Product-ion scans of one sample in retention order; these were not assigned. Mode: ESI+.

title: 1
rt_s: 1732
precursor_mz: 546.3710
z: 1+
mz_values: [227.264, 403.343, 428.462, 455.450, 459.426, 461.262, 470.419, 487.239, 488.367, 503.302, 510.583, 511.529, 514.527, 516.680, 527.675, 528.550, 529.448, 537.383]
intensity_values: [2, 3, 2, 3, 9, 3, 2, 31, 6, 2, 4, 6, 4, 3, 11, 34, 100, 5]

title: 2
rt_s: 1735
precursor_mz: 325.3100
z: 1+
mz_values: [95.085, 97.101, 107.085, 109.101, 111.080, 111.116, 121.101, 123.116, 129.091, 135.080, 135.117, 137.132, 149.132, 151.148, 163.148, 289.288, 307.298, 325.306]
intensity_values: [30, 19, 9, 40, 7, 16, 15, 33, 11, 14, 16, 14, 15, 8, 8, 11, 8, 100]

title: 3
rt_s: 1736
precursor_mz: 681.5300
mz_values: [102.067, 102.128, 117.091, 124.080, 131.069, 133.086, 155.098, 175.096, 177.112, 184.073, 185.076, 186.077, 199.125, 221.138, 376.259, 510.368, 594.424, 681.531]
intensity_values: [5, 5, 7, 4, 4, 61, 4, 6, 27, 24, 7, 6, 4, 6, 3, 26, 100, 22]

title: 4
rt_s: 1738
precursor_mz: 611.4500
mz_values: [149.044, 213.148, 221.083, 222.084, 239.094, 240.095, 281.051, 282.051, 285.009, 286.009, 299.061, 300.061, 309.278, 355.069, 356.069, 401.984, 416.036, 526.263]
intensity_values: [13, 7, 19, 11, 11, 7, 9, 8, 10, 8, 14, 12, 19, 68, 100, 8, 11, 7]

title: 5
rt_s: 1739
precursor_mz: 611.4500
mz_values: [221.128, 281.046, 282.019, 309.323, 355.087, 356.076, 357.066, 371.142, 372.077, 526.428, 553.535, 570.915, 578.193, 579.432, 587.026, 593.610, 594.513, 595.392]
intensity_values: [2, 3, 2, 2, 41, 61, 10, 2, 3, 5, 2, 2, 5, 3, 8, 11, 100, 5]

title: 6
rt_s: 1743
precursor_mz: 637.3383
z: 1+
mz_values: [165.031, 229.098, 239.082, 241.062, 297.124, 337.023, 353.187, 393.085, 525.159, 525.223, 581.220, 581.284, 637.342]
intensity_values: [17, 3, 3, 8, 14, 3, 100, 7, 8, 22, 12, 77, 70]

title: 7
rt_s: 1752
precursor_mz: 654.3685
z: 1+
mz_values: [227.289, 228.231, 297.287, 311.366, 368.315, 448.286, 569.415, 582.610, 594.527, 595.527, 596.584, 597.393, 598.392, 599.393, 622.405, 636.471, 637.427, 645.608]
intensity_values: [3, 6, 9, 4, 3, 6, 4, 30, 10, 23, 18, 21, 100, 7, 10, 18, 57, 14]

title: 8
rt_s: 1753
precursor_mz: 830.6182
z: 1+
mz_values: [311.323, 311.948, 443.497, 769.687, 812.689, 813.724, 814.467]
intensity_values: [51, 2, 4, 2, 8, 100, 3]

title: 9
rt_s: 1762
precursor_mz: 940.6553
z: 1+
mz_values: [199.137, 227.181, 227.979, 331.276, 359.333, 459.413, 487.412, 503.455, 531.555, 566.190, 853.696, 922.858, 923.747]
intensity_values: [38, 100, 3, 3, 2, 4, 4, 2, 2, 10, 2, 7, 39]

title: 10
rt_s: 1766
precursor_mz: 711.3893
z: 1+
mz_values: [95.084, 103.039, 106.887, 109.101, 118.122, 123.118, 184.073, 226.013, 227.198, 255.119, 255.231, 294.155, 309.278, 324.289, 395.392, 414.112, 588.481, 653.334]
intensity_values: [3, 5, 3, 3, 100, 3, 5, 2, 4, 2, 4, 2, 7, 3, 2, 3, 2, 43]

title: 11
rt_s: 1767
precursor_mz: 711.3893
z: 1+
mz_values: [309.318, 429.419, 441.401, 611.450, 613.677, 626.413, 637.350, 638.512, 651.600, 652.633, 653.449, 655.386, 674.939, 675.613, 679.752, 692.635, 693.574, 694.632]
intensity_values: [7, 6, 5, 6, 8, 5, 22, 11, 11, 8, 100, 5, 5, 6, 9, 9, 29, 21]

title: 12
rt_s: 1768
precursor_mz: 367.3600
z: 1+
mz_values: [109.032, 111.084, 123.072, 125.119, 137.072, 151.111, 165.110, 179.204, 191.125, 193.141, 207.160, 233.212, 265.309, 307.324, 309.342, 331.349, 349.327, 350.274]
intensity_values: [7, 5, 7, 5, 6, 10, 10, 4, 6, 9, 7, 5, 5, 8, 5, 19, 100, 4]

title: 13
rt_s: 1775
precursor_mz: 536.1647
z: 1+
mz_values: [104.107, 147.065, 149.045, 167.055, 221.084, 223.063, 225.042, 239.094, 281.051, 299.061, 326.965, 341.017, 344.976, 355.069, 359.028, 415.036, 503.106]
intensity_values: [3, 3, 51, 15, 11, 10, 4, 6, 61, 100, 5, 9, 19, 2, 16, 45, 3]

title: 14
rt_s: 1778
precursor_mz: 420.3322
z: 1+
mz_values: [229.276, 269.278, 275.273, 276.227, 285.248, 294.328, 347.202, 360.392, 361.290, 362.415, 364.348, 365.384, 374.452, 384.682, 385.399, 402.337, 403.307, 404.270]
intensity_values: [3, 2, 3, 2, 29, 2, 9, 3, 3, 3, 7, 4, 2, 3, 5, 44, 100, 2]

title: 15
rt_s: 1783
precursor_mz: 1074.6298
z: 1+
mz_values: [265.311, 549.489, 609.530, 676.289, 808.329, 833.583, 923.704, 924.859, 987.730, 989.694, 1001.106, 1008.099, 1014.707, 1016.822, 1036.916, 1038.921, 1056.810, 1057.856]
intensity_values: [10, 22, 4, 4, 4, 100, 4, 6, 5, 9, 5, 4, 7, 16, 6, 5, 9, 18]

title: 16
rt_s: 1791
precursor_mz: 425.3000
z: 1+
mz_values: [140.133, 211.163, 267.218, 303.217, 321.292, 323.288, 324.238, 350.366, 351.395, 365.452, 367.178, 369.303, 381.405, 389.416, 397.352, 406.393, 407.449, 408.478]
intensity_values: [4, 13, 42, 6, 15, 100, 4, 3, 9, 7, 4, 62, 34, 5, 15, 6, 63, 12]

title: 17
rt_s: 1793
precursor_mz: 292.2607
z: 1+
mz_values: [131.150, 137.168, 164.068, 165.059, 166.129, 174.188, 208.228, 218.240, 222.260, 232.231, 234.175, 236.287, 239.264, 250.212, 257.148, 264.126, 274.225, 275.151]
intensity_values: [22, 7, 5, 7, 12, 6, 10, 10, 11, 19, 10, 16, 11, 14, 25, 6, 100, 71]

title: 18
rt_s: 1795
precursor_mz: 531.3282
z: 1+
mz_values: [250.297, 377.382, 419.328, 431.408, 443.432, 446.381, 457.306, 471.370, 473.450, 475.338, 485.510, 486.399, 487.416, 495.348, 496.298, 512.575, 513.556, 514.367]
intensity_values: [15, 11, 61, 10, 8, 10, 15, 19, 30, 22, 11, 9, 15, 11, 12, 12, 100, 21]

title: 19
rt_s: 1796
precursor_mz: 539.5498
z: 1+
mz_values: [270.252, 270.891, 282.977, 284.145, 479.400, 506.162, 507.251, 521.630, 522.289, 523.234]
intensity_values: [100, 6, 2, 2, 4, 10, 3, 22, 36, 5]

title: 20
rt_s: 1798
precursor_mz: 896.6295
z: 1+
mz_values: [199.129, 227.146, 331.338, 359.440, 459.420, 487.459, 503.411, 531.431, 689.797, 711.727, 809.633, 811.635, 878.695, 879.728]
intensity_values: [53, 100, 3, 2, 4, 3, 3, 3, 2, 5, 5, 3, 8, 42]

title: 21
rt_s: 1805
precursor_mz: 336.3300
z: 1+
mz_values: [97.120, 111.016, 138.111, 152.153, 164.184, 166.114, 180.231, 192.238, 206.185, 210.264, 222.221, 234.272, 248.308, 252.248, 262.224, 276.056, 318.354, 319.368]
intensity_values: [16, 23, 8, 12, 14, 26, 21, 14, 20, 9, 15, 21, 9, 12, 12, 12, 100, 61]

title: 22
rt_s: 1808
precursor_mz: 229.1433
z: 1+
mz_values: [89.024, 109.123, 122.972, 130.057, 135.113, 141.010, 148.125, 155.152, 169.043, 176.228, 183.172, 187.126, 193.151, 194.102, 195.164, 201.248, 211.203, 212.204]
intensity_values: [3, 3, 3, 9, 5, 2, 3, 3, 5, 32, 11, 3, 5, 100, 4, 3, 41, 100]

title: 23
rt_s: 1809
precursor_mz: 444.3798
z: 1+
mz_values: [109.101, 135.080, 149.059, 177.127, 178.130, 205.122, 206.125, 223.132, 224.134, 296.331, 300.325, 311.294, 318.205, 325.329, 386.362, 388.209, 426.332, 426.430]
intensity_values: [37, 8, 5, 9, 6, 12, 12, 10, 6, 24, 75, 100, 14, 5, 14, 19, 4, 51]

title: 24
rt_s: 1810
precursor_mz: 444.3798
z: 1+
mz_values: [205.227, 223.146, 224.108, 285.203, 286.270, 300.306, 311.286, 318.271, 359.254, 384.354, 386.389, 387.390, 388.271, 408.478, 409.288, 425.808, 426.439, 427.383]
intensity_values: [7, 36, 29, 7, 10, 48, 42, 19, 7, 8, 23, 10, 39, 7, 9, 7, 100, 42]

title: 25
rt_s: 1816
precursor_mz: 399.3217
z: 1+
mz_values: [129.108, 149.089, 199.137, 215.175, 255.179, 273.285, 287.140, 299.212, 315.290, 339.309, 341.404, 343.270, 353.346, 363.397, 369.438, 371.250, 381.372, 382.450]
intensity_values: [8, 6, 11, 3, 58, 16, 7, 100, 6, 8, 7, 33, 10, 8, 3, 12, 58, 38]

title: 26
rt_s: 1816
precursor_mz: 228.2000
mz_values: [97.109, 109.102, 151.174, 175.209, 193.139, 210.158, 211.140]
intensity_values: [2, 2, 3, 28, 80, 15, 100]

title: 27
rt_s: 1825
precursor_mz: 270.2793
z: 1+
mz_values: [228.212, 229.088, 252.318, 253.230]
intensity_values: [100, 4, 12, 5]

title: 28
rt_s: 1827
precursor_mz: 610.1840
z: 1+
mz_values: [149.044, 167.055, 171.137, 172.141, 221.084, 227.200, 228.203, 239.094, 266.998, 281.051, 285.009, 299.061, 307.188, 344.976, 355.069, 400.984, 415.036, 418.995]
intensity_values: [45, 14, 28, 13, 49, 27, 19, 32, 14, 30, 93, 45, 9, 16, 100, 23, 9, 17]

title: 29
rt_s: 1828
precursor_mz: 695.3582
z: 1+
mz_values: [102.128, 111.044, 133.085, 184.072, 311.293, 312.297, 369.181, 463.270, 481.247, 499.259, 527.229, 537.314, 555.322, 583.318, 593.372, 639.315, 639.383, 663.445]
intensity_values: [19, 3, 3, 13, 100, 81, 6, 3, 8, 9, 3, 11, 13, 6, 7, 8, 6, 15]

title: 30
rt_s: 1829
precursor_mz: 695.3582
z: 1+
mz_values: [311.280, 537.368, 564.885, 571.607, 593.383, 607.697, 608.554, 611.431, 621.557, 635.668, 637.599, 639.487, 660.752, 663.500, 676.699, 677.561, 678.565, 687.172]
intensity_values: [21, 6, 3, 2, 13, 3, 4, 3, 3, 3, 6, 21, 2, 6, 8, 53, 100, 3]

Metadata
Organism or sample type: Homo sapiens
Mass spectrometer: LTQ Orbitrap Velos
Run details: method: lipidomics LC-MS/MS, HSST3 column, positive mode; material: primary lung fibroblasts; time: 24 h; treatment: icMERS-CoV infection
Project: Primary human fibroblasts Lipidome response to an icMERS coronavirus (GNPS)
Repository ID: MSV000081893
